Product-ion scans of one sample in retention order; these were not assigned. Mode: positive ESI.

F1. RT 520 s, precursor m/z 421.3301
minor, ≤ 10 %: 419.340 / 419.264 / 419.235 / 419.206 / 404.156 / 377.134 / 360.270 / 354.870 / 353.849 / 353.804 / 345.239 / 333.281 / 321.132 / 306.900 / 279.117 / 270.978 / 240.066 / 237.121 / 234.081 / 228.957 / 197.043 / 184.897 / 183.035 / 150.026 / 90.976 / 85.100
moderate, 10–40 %: 149.024
major, > 40 %: 421.326

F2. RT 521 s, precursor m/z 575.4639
minor, ≤ 10 %: 573.377 / 505.429 / 504.438 / 503.363 / 336.932 / 331.846 / 322.240 / 321.374 / 296.279 / 295.224 / 294.218 / 294.183 / 293.209 / 269.188 / 261.118 / 244.170 / 242.853 / 234.216 / 217.094 / 184.880 / 175.074 / 165.113 / 164.011 / 148.034 / 142.102
moderate, 10–40 %: 573.445 / 321.240
major, > 40 %: 575.463

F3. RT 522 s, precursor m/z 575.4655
minor, ≤ 10 %: 573.396 / 573.370 / 573.284 / 572.396 / 504.973 / 504.438 / 475.441 / 352.007 / 322.239 / 321.237 / 294.212 / 293.211 / 279.232 / 273.145 / 264.269 / 244.030 / 216.924 / 202.987 / 200.944 / 181.120 / 170.034 / 167.952 / 163.074 / 159.142 / 133.037 / 87.046
major, > 40 %: 575.466 / 573.450

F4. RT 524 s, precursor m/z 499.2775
minor, ≤ 10 %: 497.271 / 497.221 / 497.138 / 496.823 / 481.385 / 462.942 / 455.308 / 437.181 / 388.849 / 360.941 / 326.199 / 325.204 / 284.817 / 253.936 / 226.954 / 226.897 / 184.888 / 184.057 / 181.089 / 173.082 / 162.900 / 117.088 / 104.108 / 80.947
moderate, 10–40 %: 497.352 / 496.263 / 87.041
major, > 40 %: 499.279

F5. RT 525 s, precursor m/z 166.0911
minor, ≤ 10 %: 150.070 / 149.073 / 146.041 / 125.084 / 124.064 / 123.093 / 121.990 / 107.060 / 107.013 / 104.095 / 84.044 / 81.039 / 80.947
moderate, 10–40 %: 148.088
major, > 40 %: 124.088

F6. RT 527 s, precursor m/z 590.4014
minor, ≤ 10 %: 588.394 / 576.569 / 570.067 / 545.386 / 516.355 / 409.772 / 353.054 / 299.144 / 267.177 / 264.263 / 254.247 / 247.832 / 236.240 / 233.173 / 215.150 / 186.125 / 175.131 / 117.091 / 81.031
major, > 40 %: 590.399 / 588.551 / 587.547

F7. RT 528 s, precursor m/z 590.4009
minor, ≤ 10 %: 588.885 / 588.300 / 587.617 / 576.578 / 545.370 / 543.010 / 496.326 / 447.289 / 305.860 / 292.227 / 273.190 / 267.182 / 248.160 / 236.235 / 233.180 / 228.820 / 215.144 / 175.133 / 117.094 / 87.043 / 81.031
moderate, 10–40 %: 264.271 / 186.128
major, > 40 %: 590.403 / 588.552 / 587.551

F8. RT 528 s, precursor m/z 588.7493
moderate, 10–40 %: 586.344 / 563.388 / 371.240 / 367.930 / 352.797 / 344.168 / 313.199 / 273.695 / 158.965
major, > 40 %: 273.194 / 233.180 / 215.146 / 175.133 / 117.090 / 99.081 / 95.086 / 81.032

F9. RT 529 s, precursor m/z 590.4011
minor, ≤ 10 %: 588.900 / 588.467 / 588.375 / 587.626 / 576.560 / 487.340 / 302.207 / 286.859 / 282.282 / 264.271 / 244.171 / 236.239 / 215.144 / 186.124 / 184.889 / 175.134 / 117.088 / 81.031
moderate, 10–40 %: 588.550
major, > 40 %: 590.402 / 587.549

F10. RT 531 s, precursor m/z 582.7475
moderate, 10–40 %: 564.583 / 554.370 / 530.293 / 505.348 / 467.811 / 336.706 / 305.886 / 263.232 / 245.226 / 205.192 / 175.144 / 168.027 / 133.090 / 101.095 / 95.084 / 87.045
major, > 40 %: 580.374 / 281.246 / 279.236 / 273.699 / 273.184 / 246.228 / 244.170 / 203.182 / 195.972 / 184.890 / 165.166 / 117.096

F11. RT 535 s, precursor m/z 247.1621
minor, ≤ 10 %: 220.134 / 218.143 / 206.141 / 191.083 / 188.068 / 173.073 / 165.118 / 161.098 / 151.013 / 148.087 / 124.061 / 124.012 / 117.978
moderate, 10–40 %: 247.164 / 125.089
major, > 40 %: 124.087

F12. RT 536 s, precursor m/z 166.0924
minor, ≤ 10 %: 149.092 / 148.088 / 126.860 / 125.074 / 124.898 / 123.076 / 108.073 / 107.059 / 84.042 / 83.061
moderate, 10–40 %: 125.089
major, > 40 %: 124.087

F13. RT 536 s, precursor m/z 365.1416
minor, ≤ 10 %: 363.182 / 341.351 / 321.074 / 282.311 / 281.137 / 280.127 / 279.108 / 252.878 / 243.101 / 236.997 / 235.128 / 217.188 / 210.992 / 195.974 / 184.889 / 174.987 / 158.964 / 157.036 / 118.956 / 108.070 / 107.077 / 97.063 / 83.021
moderate, 10–40 %: 226.954 / 90.976
major, > 40 %: 365.137

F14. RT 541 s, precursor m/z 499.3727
minor, ≤ 10 %: 497.331 / 497.266 / 496.332 / 473.427 / 439.393 / 407.304 / 371.951 / 352.793 / 345.238 / 335.191 / 300.181 / 296.897 / 283.822 / 227.082 / 226.942 / 217.115 / 202.905 / 179.065 / 169.029 / 158.963 / 147.997 / 82.944
moderate, 10–40 %: 327.227 / 299.198 / 245.148 / 184.892 / 87.042
major, > 40 %: 499.372

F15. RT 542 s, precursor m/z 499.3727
minor, ≤ 10 %: 497.840 / 469.340 / 457.286 / 429.068 / 353.243 / 328.249 / 327.259 / 327.226 / 321.910 / 313.187 / 311.142 / 306.015 / 300.205 / 299.157 / 294.873 / 255.116 / 245.097 / 242.843 / 226.948 / 216.214 / 184.989 / 103.043 / 90.979 / 87.041
moderate, 10–40 %: 299.195 / 245.150 / 217.119
major, > 40 %: 499.373

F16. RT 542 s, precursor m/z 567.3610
minor, ≤ 10 %: 336.048 / 328.231 / 327.232 / 300.305 / 295.892 / 246.148 / 226.948 / 218.120 / 179.026
moderate, 10–40 %: 567.357 / 564.388 / 501.378 / 337.107 / 327.344 / 309.322 / 283.284 / 281.294 / 245.150 / 217.120 / 133.085
major, > 40 %: 565.567 / 500.381 / 499.375 / 311.316 / 310.311 / 299.306 / 299.196 / 282.279

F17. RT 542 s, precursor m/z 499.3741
minor, ≤ 10 %: 497.266 / 457.266 / 457.071 / 439.901 / 439.246 / 327.228 / 302.823 / 284.814 / 270.146 / 246.150 / 242.847 / 226.953 / 217.115 / 203.119 / 192.181 / 189.012 / 188.922 / 184.889 / 181.087 / 174.000 / 162.908 / 123.036 / 90.063 / 87.042
moderate, 10–40 %: 300.197 / 299.195 / 245.150
major, > 40 %: 499.371

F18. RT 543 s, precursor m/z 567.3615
minor, ≤ 10 %: 501.378 / 401.177 / 352.806 / 337.108 / 328.220 / 327.240 / 312.319 / 300.289 / 287.239 / 231.780 / 226.937
moderate, 10–40 %: 567.367 / 565.433 / 565.308 / 564.364 / 500.379 / 327.338 / 311.318 / 309.330 / 299.304 / 299.192 / 283.289 / 281.299 / 245.151
major, > 40 %: 565.567 / 499.372 / 310.310 / 282.279

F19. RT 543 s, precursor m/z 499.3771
minor, ≤ 10 %: 496.839 / 485.434 / 483.354 / 479.260 / 423.236 / 337.195 / 327.223 / 327.185 / 301.197 / 294.310 / 250.963 / 234.117 / 227.954 / 226.953 / 205.030 / 182.882 / 178.808 / 177.053 / 163.071 / 101.069 / 87.045
moderate, 10–40 %: 300.207 / 299.195 / 261.174 / 245.150 / 217.113 / 133.088
major, > 40 %: 499.372

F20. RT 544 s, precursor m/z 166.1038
minor, ≤ 10 %: 149.114 / 149.071 / 148.081 / 126.094 / 125.076 / 121.102 / 121.086 / 107.061 / 107.048 / 85.039 / 84.048 / 82.943 / 81.041
major, > 40 %: 124.087

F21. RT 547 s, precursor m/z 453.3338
minor, ≤ 10 %: 451.283 / 436.386 / 397.072 / 388.756 / 382.291 / 381.730 / 366.168 / 331.153 / 286.161 / 284.825 / 248.163 / 241.090 / 237.223 / 226.945 / 211.094 / 205.024 / 195.961 / 188.037 / 186.975 / 181.068 / 171.999 / 171.034 / 170.034 / 168.991 / 157.085 / 90.978
major, > 40 %: 453.332 / 187.037

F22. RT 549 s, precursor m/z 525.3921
minor, ≤ 10 %: 522.597 / 509.413 / 502.978 / 484.962 / 465.284 / 465.215 / 434.898 / 355.172 / 350.863 / 335.193 / 322.874 / 317.215 / 251.253 / 246.146 / 218.921 / 203.104 / 201.069 / 190.025 / 184.885 / 177.114 / 170.032 / 151.982 / 151.099 / 123.045 / 99.080
moderate, 10–40 %: 325.222 / 245.149
major, > 40 %: 525.391

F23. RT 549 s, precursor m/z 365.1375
minor, ≤ 10 %: 363.185 / 348.157 / 347.114 / 336.901 / 327.190 / 322.776 / 322.122 / 306.213 / 306.050 / 305.071 / 283.022 / 277.188 / 256.902 / 252.878 / 250.109 / 217.048 / 193.083 / 184.895 / 166.052 / 158.962 / 124.041 / 123.040 / 90.973
moderate, 10–40 %: 226.955
major, > 40 %: 365.137

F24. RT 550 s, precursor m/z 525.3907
minor, ≤ 10 %: 523.368 / 523.254 / 522.589 / 522.427 / 522.300 / 463.228 / 456.716 / 364.777 / 326.217 / 321.866 / 318.995 / 308.053 / 303.203 / 299.185 / 283.124 / 235.200 / 227.833 / 226.952 / 208.137 / 207.055 / 153.047 / 149.027 / 124.042 / 112.085 / 97.067
moderate, 10–40 %: 245.152
major, > 40 %: 525.392 / 325.210

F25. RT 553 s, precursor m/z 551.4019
moderate, 10–40 %: 549.349 / 537.031 / 531.322 / 514.391 / 503.911 / 409.213 / 397.217 / 371.074 / 359.197 / 337.087 / 327.225 / 327.204 / 323.154 / 295.274 / 284.876 / 269.058 / 255.968 / 242.283 / 215.003 / 200.117 / 195.969 / 163.147 / 144.089 / 123.082
major, > 40 %: 551.408 / 549.451 / 298.348 / 269.154

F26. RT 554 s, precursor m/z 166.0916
minor, ≤ 10 %: 152.004 / 150.064 / 149.097 / 149.072 / 149.006 / 148.092 / 125.099 / 125.070 / 124.055 / 123.086 / 122.079 / 107.056 / 98.093 / 85.046 / 80.946
major, > 40 %: 124.087

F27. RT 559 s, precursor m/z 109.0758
minor, ≤ 10 %: 108.083 / 108.028
major, > 40 %: 109.076

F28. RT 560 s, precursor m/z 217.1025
minor, ≤ 10 %: 215.138 / 201.095 / 200.031 / 188.113 / 176.042 / 173.102 / 172.089 / 163.087 / 159.075 / 150.090 / 148.939 / 122.085 / 90.980
moderate, 10–40 %: 80.949
major, > 40 %: 217.104

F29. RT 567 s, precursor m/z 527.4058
minor, ≤ 10 %: 525.436 / 525.381 / 525.322 / 525.268 / 524.629 / 519.322 / 509.402 / 506.488 / 485.227 / 459.120 / 328.235 / 320.995 / 299.199 / 276.988 / 263.958 / 254.295 / 250.250 / 246.148 / 238.256 / 235.957 / 226.954 / 221.083 / 195.100 / 90.976 / 82.946
moderate, 10–40 %: 327.225 / 245.151
major, > 40 %: 527.405

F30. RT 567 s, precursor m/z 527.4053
minor, ≤ 10 %: 525.857 / 525.302 / 524.316 / 507.492 / 506.490 / 488.486 / 411.298 / 358.977 / 328.230 / 327.162 / 300.198 / 299.197 / 273.203 / 273.172 / 268.263 / 250.254 / 246.158 / 246.066 / 238.252 / 226.948 / 181.076 / 172.015 / 168.087 / 123.047 / 90.977
moderate, 10–40 %: 245.150
major, > 40 %: 527.406 / 327.227

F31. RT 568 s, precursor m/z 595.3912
minor, ≤ 10 %: 593.368 / 529.415 / 527.318 / 503.031 / 481.268 / 448.208 / 437.983 / 386.974 / 366.231 / 337.116 / 328.235 / 327.169 / 311.293 / 299.259 / 293.282 / 286.170 / 279.198 / 245.230 / 213.989 / 195.977 / 165.132 / 135.115
moderate, 10–40 %: 595.395 / 528.408 / 246.154 / 245.150
major, > 40 %: 527.404 / 327.226

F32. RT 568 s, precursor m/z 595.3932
minor, ≤ 10 %: 593.300 / 529.408 / 527.303 / 328.235 / 312.297 / 299.264 / 265.246 / 263.240 / 246.154 / 111.119
moderate, 10–40 %: 595.397 / 327.227 / 245.149
major, > 40 %: 528.407 / 527.406

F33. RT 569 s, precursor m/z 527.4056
minor, ≤ 10 %: 524.326 / 507.498 / 506.498 / 329.234 / 328.233 / 299.194 / 282.214 / 274.186 / 273.174 / 263.154 / 250.252 / 246.157
moderate, 10–40 %: 327.228 / 245.149
major, > 40 %: 527.405

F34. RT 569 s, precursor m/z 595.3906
minor, ≤ 10 %: 593.311 / 586.408 / 529.415 / 527.325 / 328.236 / 309.280 / 303.168 / 300.203 / 299.260 / 289.136 / 281.254 / 273.180 / 271.228 / 266.258 / 265.254 / 263.238 / 248.251 / 139.110 / 135.120 / 133.091 / 123.042
moderate, 10–40 %: 595.393 / 528.406 / 327.228 / 312.296 / 311.296 / 245.149
major, > 40 %: 527.404

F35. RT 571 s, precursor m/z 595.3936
minor, ≤ 10 %: 593.436 / 529.421 / 529.385 / 328.232 / 327.182 / 312.296 / 311.298 / 310.305 / 299.263 / 283.263 / 281.251 / 246.147 / 245.231 / 237.214 / 139.855 / 125.099 / 123.116 / 121.101 / 95.087 / 83.087
moderate, 10–40 %: 595.391 / 528.411 / 327.225 / 309.279 / 271.224 / 263.237 / 245.149
major, > 40 %: 527.408

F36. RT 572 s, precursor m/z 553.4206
minor, ≤ 10 %: 551.389 / 551.259 / 551.030 / 550.564 / 418.803 / 351.314 / 325.217 / 298.348 / 291.220 / 272.161 / 264.236 / 261.884 / 216.920 / 183.047 / 166.090 / 140.067 / 136.089 / 123.041 / 85.108
moderate, 10–40 %: 551.280 / 328.236 / 327.224 / 300.204 / 271.163
major, > 40 %: 553.415 / 551.633 / 550.625 / 299.194

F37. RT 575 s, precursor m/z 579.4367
minor, ≤ 10 %: 577.481 / 577.411 / 576.434 / 576.392 / 513.422 / 498.939 / 432.711 / 399.945 / 369.200 / 337.113 / 333.136 / 331.141 / 327.240 / 327.216 / 326.162 / 303.946 / 300.201 / 297.179 / 200.774 / 191.064 / 181.081 / 155.180 / 145.058 / 99.079
moderate, 10–40 %: 326.218 / 325.214
major, > 40 %: 579.439 / 299.195

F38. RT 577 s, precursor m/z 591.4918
minor, ≤ 10 %: 589.428 / 588.501 / 554.482 / 532.433 / 531.452 / 527.406 / 499.952 / 328.316 / 327.226 / 326.212 / 293.205 / 244.020 / 236.234 / 226.980 / 158.959
moderate, 10–40 %: 589.531 / 589.470 / 589.374 / 588.875 / 588.557 / 588.374 / 554.430 / 325.213 / 310.306 / 273.182 / 80.948
major, > 40 %: 591.498 / 553.417

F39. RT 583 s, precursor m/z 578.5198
moderate, 10–40 %: 576.514 / 576.476 / 576.377 / 575.463 / 351.185 / 325.210 / 303.225 / 297.182 / 282.253 / 279.240 / 277.144 / 263.950 / 226.955 / 221.230 / 208.174 / 170.154 / 139.147 / 125.130 / 125.095 / 111.115 / 99.080 / 97.107
major, > 40 %: 578.515 / 575.401 / 281.251 / 263.237 / 245.224 / 193.157

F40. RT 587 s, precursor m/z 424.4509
minor, ≤ 10 %: 406.330 / 405.316 / 371.132 / 348.286 / 309.172 / 287.150 / 287.045 / 286.982 / 265.074 / 253.147 / 253.107 / 233.108 / 229.243 / 221.155 / 214.106 / 201.200 / 200.201 / 198.999 / 195.124 / 181.085 / 181.043 / 165.053 / 149.058 / 138.066 / 123.046
moderate, 10–40 %: 422.245 / 147.124
major, > 40 %: 424.449

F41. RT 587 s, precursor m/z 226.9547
minor, ≤ 10 %: 211.085 / 181.968 / 168.112 / 160.107 / 158.934 / 148.091 / 140.994 / 132.080 / 80.947
moderate, 10–40 %: 158.963
major, > 40 %: 90.977

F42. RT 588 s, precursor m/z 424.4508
minor, ≤ 10 %: 422.376 / 408.991 / 405.318 / 388.280 / 367.183 / 367.079 / 365.237 / 358.968 / 357.152 / 355.170 / 284.119 / 275.105 / 247.106 / 222.165 / 221.112 / 189.047 / 181.055 / 180.995 / 165.095 / 156.011 / 148.006
moderate, 10–40 %: 377.107 / 366.145 / 337.170 / 295.893 / 261.141 / 241.146
major, > 40 %: 424.450

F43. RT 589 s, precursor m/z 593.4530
minor, ≤ 10 %: 555.428 / 365.135 / 313.270 / 313.129 / 271.189 / 238.264 / 219.217 / 203.108 / 193.087 / 169.131 / 167.007
moderate, 10–40 %: 590.394 / 590.360 / 572.550 / 562.224 / 551.012 / 373.978 / 368.949 / 331.942 / 327.223 / 310.316 / 294.150 / 268.310 / 153.002 / 90.977
major, > 40 %: 593.460 / 325.211 / 313.204

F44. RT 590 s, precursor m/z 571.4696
minor, ≤ 10 %: 569.340 / 569.291 / 567.839 / 550.540 / 538.914 / 481.289 / 457.883 / 425.292 / 368.167 / 364.712 / 345.148 / 282.282 / 276.987 / 233.171 / 233.020 / 229.146 / 218.925 / 201.779 / 200.954 / 186.990 / 181.046 / 169.089 / 148.010 / 129.071
moderate, 10–40 %: 568.570 / 568.376 / 123.041
major, > 40 %: 571.467

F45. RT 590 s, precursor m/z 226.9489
minor, ≤ 10 %: 225.102 / 198.116 / 189.112 / 186.107 / 186.086 / 185.101 / 184.981 / 170.082 / 168.041 / 161.973 / 159.973 / 135.119 / 113.116 / 91.981 / 90.951 / 82.947
moderate, 10–40 %: 158.966
major, > 40 %: 90.977

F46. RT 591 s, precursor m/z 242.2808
moderate, 10–40 %: 202.108 / 188.119 / 184.974 / 175.030 / 107.973 / 106.946
major, > 40 %: 214.972 / 195.972 / 174.002 / 135.085 / 123.078 / 90.974 / 87.977 / 85.100

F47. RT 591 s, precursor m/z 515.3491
minor, ≤ 10 %: 513.389 / 513.332 / 513.273 / 505.519 / 469.357 / 423.957 / 408.101 / 387.192 / 378.819 / 378.189 / 369.025 / 367.137 / 366.957 / 295.895 / 283.156 / 256.245 / 243.161 / 194.098 / 190.985 / 170.045 / 169.039 / 157.128 / 147.014 / 123.093 / 123.080 / 101.074
moderate, 10–40 %: 512.496
major, > 40 %: 515.352

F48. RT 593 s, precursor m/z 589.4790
minor, ≤ 10 %: 587.406 / 587.177 / 586.523 / 586.437 / 545.077 / 531.471 / 504.963 / 496.896 / 494.902 / 485.419 / 471.995 / 389.895 / 387.236 / 361.282 / 281.213 / 264.276 / 263.956 / 245.228 / 218.977 / 203.064 / 184.889 / 124.087
moderate, 10–40 %: 589.487 / 587.458 / 586.568 / 565.880 / 269.246
major, > 40 %: 587.547

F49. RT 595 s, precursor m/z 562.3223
minor, ≤ 10 %: 560.338 / 559.447 / 559.306 / 559.072 / 546.523 / 523.011 / 516.303 / 423.990 / 391.274 / 362.116 / 355.093 / 310.311 / 282.278 / 262.250 / 227.956 / 226.952 / 217.045 / 216.928 / 203.934 / 191.010 / 158.964 / 90.976
moderate, 10–40 %: 559.877 / 362.929
major, > 40 %: 560.505 / 560.384 / 559.520 / 559.379

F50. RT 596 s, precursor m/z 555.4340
minor, ≤ 10 %: 553.641 / 552.632 / 530.849 / 509.415 / 500.315 / 367.173 / 341.017 / 340.984 / 329.233 / 320.204 / 223.059 / 216.923 / 209.176 / 206.143 / 203.123 / 168.011 / 158.960 / 144.120 / 126.030 / 80.949
moderate, 10–40 %: 553.851 / 553.293 / 553.257 / 327.224 / 273.184 / 87.043
major, > 40 %: 555.440 / 553.347

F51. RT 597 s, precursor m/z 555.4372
minor, ≤ 10 %: 553.844 / 553.275 / 552.636 / 489.309 / 384.977 / 369.193 / 365.226 / 363.996 / 345.232 / 341.221 / 328.226 / 327.187 / 301.206 / 299.180 / 296.330 / 282.097 / 281.775 / 237.136 / 203.131 / 181.081 / 144.110 / 104.006 / 89.058 / 87.044
moderate, 10–40 %: 553.351 / 327.227 / 273.181
major, > 40 %: 555.435

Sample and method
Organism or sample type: Homo sapiens
Mass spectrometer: impact
Sample: method: C18 reverse phase, ESI positive, Maxis Impact HD; clinical group: healthy; time: day 2; material: feces; extract: ethanol-water (9:1)
Data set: Malawi Legume Study
MassIVE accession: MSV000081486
